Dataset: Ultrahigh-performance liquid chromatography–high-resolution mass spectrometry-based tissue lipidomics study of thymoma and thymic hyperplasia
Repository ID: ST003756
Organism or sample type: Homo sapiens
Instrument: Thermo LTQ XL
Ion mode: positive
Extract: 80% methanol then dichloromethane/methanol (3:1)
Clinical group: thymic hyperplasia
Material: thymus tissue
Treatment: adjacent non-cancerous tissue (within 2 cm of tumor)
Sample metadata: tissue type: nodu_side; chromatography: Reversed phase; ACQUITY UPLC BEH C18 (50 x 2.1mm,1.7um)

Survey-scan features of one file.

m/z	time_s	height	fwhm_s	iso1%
786.592	429	3.3e6	18	11
784.621	429	1.6e5	11	51
716.525	431	3.9e6	11	41
762.528	431	3.7e5	17	-
812.545	432	1.6e6	16	41
792.590	432	1.5e6	15	42
784.554	432	1.4e5	11	-
774.543	433	1.5e5	14	-
746.572	435	1.3e6	12	35
838.559	435	4.3e5	16	37
880.591	435	3.4e5	12	43
692.559	435	1.5e5	13	37
810.602	438	4.9e6	18	-
742.541	438	2.5e6	12	41
812.606	438	4.2e5	14	-
796.586	439	1.1e6	10	38
610.185	440	1.1e6	10	44
102.127	443	2.7e5	4	-
718.576	446	4.6e5	13	26
768.592	449	6.4e6	19	46
836.616	449	4.2e5	12	42
742.577	450	1.1e7	13	46
794.607	450	5.1e6	13	49
102.127	451	2.8e5	7	-
788.546	454	3.6e6	15	45
121.122	458	2.1e5	14	-
772.587	460	2.9e6	13	44
724.530	463	1.4e7	13	46
834.603	464	1.5e6	12	44
820.620	464	2.0e5	19	42
674.513	464	1.7e5	11	33
811.606	465	2.4e6	17	20
680.482	468	3.8e6	12	45
663.454	468	4.5e5	10	29
750.546	469	6.8e6	15	47
768.555	469	2.2e5	10	34
708.513	470	5.0e5	12	32
906.606	470	2.9e5	10	38
744.592	472	5.8e6	14	44
121.122	472	2.3e5	13	-
836.617	473	6.2e5	13	36
770.606	475	2.4e6	13	40
384.348	477	1.7e6	54	23
102.127	477	3.0e5	16	-
429.405	478	2.4e5	13	17
608.525	479	4.5e5	8	28
538.520	481	1.9e6	8	35
838.558	481	2.0e5	13	44
776.559	483	3.5e5	20	37
814.561	486	1.7e6	14	41
752.559	486	1.6e5	12	42
734.572	488	5.0e7	13	44
700.530	489	5.2e6	13	40
735.599	489	1.6e5	9	27
731.610	491	6.3e6	13	42
734.549	491	3.3e5	14	-
734.535	491	2.4e5	7	-
798.599	494	1.3e5	14	-
760.534	495	1.4e5	12	48
760.643	495	1.3e5	15	-
726.546	497	1.3e6	13	31
761.561	497	1.7e5	15	-
760.588	498	6.1e7	17	47
761.550	498	1.2e5	13	-
792.553	499	1.9e5	11	45
768.552	499	1.5e5	14	44
760.522	499	1.5e5	17	52
760.541	500	1.5e5	7	-
760.552	501	3.2e5	15	-
760.628	501	2.5e5	14	-
761.616	501	1.5e5	18	-
810.564	501	1.4e5	7	-
810.603	503	2.5e7	15	51
757.625	504	5.1e5	13	34
838.621	504	1.2e5	14	22
634.541	505	4.5e5	13	29
760.559	505	2.3e5	10	-
836.617	506	1.4e6	13	43
770.605	506	3.8e5	18	-
738.544	506	1.2e5	11	40
783.638	507	4.8e5	11	41
810.642	507	1.5e5	9	-
121.122	513	2.5e5	44	-
809.654	514	7.8e5	11	31
794.605	517	3.9e5	11	39
760.554	517	1.3e5	13	-
537.535	519	7.5e5	10	24
726.545	521	1.5e6	16	40
813.619	521	7.4e5	14	18
786.639	524	3.4e5	19	52
787.630	525	1.8e5	18	27
786.603	526	5.4e7	19	49
840.574	526	4.9e5	15	-
786.573	529	2.8e5	13	-
841.577	529	2.0e5	18	-
786.545	529	1.2e5	18	-
738.544	530	4.1e5	11	44
808.581	531	1.4e5	42	-
786.536	531	1.3e5	14	41
786.678	532	1.2e5	14	48
787.570	533	1.3e5	17	-
748.586	535	2.1e5	18	39
786.561	536	2.0e5	6	-
718.540	536	2.6e6	14	39
768.557	540	1.1e7	13	48
809.652	540	5.2e5	22	-
794.568	542	4.5e5	12	40
796.620	546	3.5e5	13	41
733.623	548	6.4e5	12	31
102.127	549	3.0e5	4	-
102.127	553	2.9e5	14	-
718.576	556	4.4e6	16	44
776.561	558	4.3e5	12	-
837.619	558	1.8e5	18	12
786.576	558	1.4e5	9	-
786.640	559	1.3e5	22	-
684.204	560	5.8e5	10	48
836.616	560	5.1e5	15	-
777.563	560	1.4e5	14	16
790.561	563	6.5e6	20	46
744.590	563	4.4e6	16	44
752.561	563	2.9e6	15	46
794.606	563	1.1e6	14	38
748.587	563	8.2e5	15	35
745.619	564	2.0e5	15	41
812.618	566	1.1e7	16	51
744.559	568	6.0e6	15	45
102.127	569	2.6e5	10	-
778.575	571	2.0e5	16	43
838.631	571	1.7e5	29	50
797.651	572	1.8e5	14	48
774.603	573	1.1e6	15	38
816.573	575	1.2e5	35	-
720.592	579	4.9e6	18	45
102.127	584	3.4e5	4	-
746.608	585	5.3e6	23	46
121.122	585	2.5e5	76	-
634.541	585	1.9e5	13	31
822.636	590	1.4e5	20	43
796.623	592	1.6e6	17	44
584.525	592	2.3e5	13	26
754.575	592	1.9e5	12	35
660.557	592	1.6e5	15	35
770.607	594	1.3e6	18	44
102.127	597	3.7e5	9	-
121.122	597	2.5e5	12	-
794.570	600	2.6e5	12	37
848.652	604	1.4e5	16	49
770.572	607	1.6e6	14	42
800.617	607	2.6e5	15	45
752.562	611	1.0e7	16	48
702.546	611	5.1e6	15	43
838.634	611	1.4e6	15	42
778.576	611	1.1e6	15	44
121.122	612	2.3e5	8	-
102.127	615	3.4e5	6	-
121.122	619	2.4e5	6	-
610.542	621	3.7e6	16	40
615.496	622	4.2e5	13	24
631.471	622	4.2e5	13	26
772.623	625	1.0e6	20	43
121.122	625	2.3e5	11	-
102.127	626	3.7e5	13	-
338.342	626	1.3e5	70	-
102.127	628	4.0e5	6	-
664.588	630	1.3e5	11	33
636.558	630	2.9e6	16	44
429.405	630	5.4e5	31	-
406.329	630	1.9e5	29	-
657.486	631	2.3e5	12	27
641.512	632	1.9e5	13	36
102.127	635	3.6e5	5	-
785.656	638	1.5e6	16	41
121.122	640	2.5e5	17	-
728.562	643	4.3e6	16	46
762.603	644	6.9e6	16	45
759.641	647	4.9e6	16	48
102.127	650	3.2e5	13	-
796.586	654	5.2e5	12	36
788.619	656	1.8e7	20	48
811.671	656	1.3e7	20	52
121.122	656	2.4e5	9	-
785.657	664	3.2e6	20	48
626.536	664	5.3e5	21	-
102.127	667	3.6e5	9	-
778.576	673	1.7e5	16	-
814.634	674	1.6e6	23	47
121.122	674	2.4e5	10	-
102.127	676	4.1e5	6	-
102.127	680	4.3e5	6	-
121.122	680	2.4e5	10	-
600.520	680	1.4e5	14	29
754.577	684	7.1e5	16	42
102.127	687	4.5e5	11	-
627.539	688	1.5e5	21	13
680.583	690	1.3e5	13	30
652.553	692	7.2e5	20	39
565.567	693	5.4e5	14	31
102.127	694	4.3e5	7	-
121.122	696	2.3e5	11	-
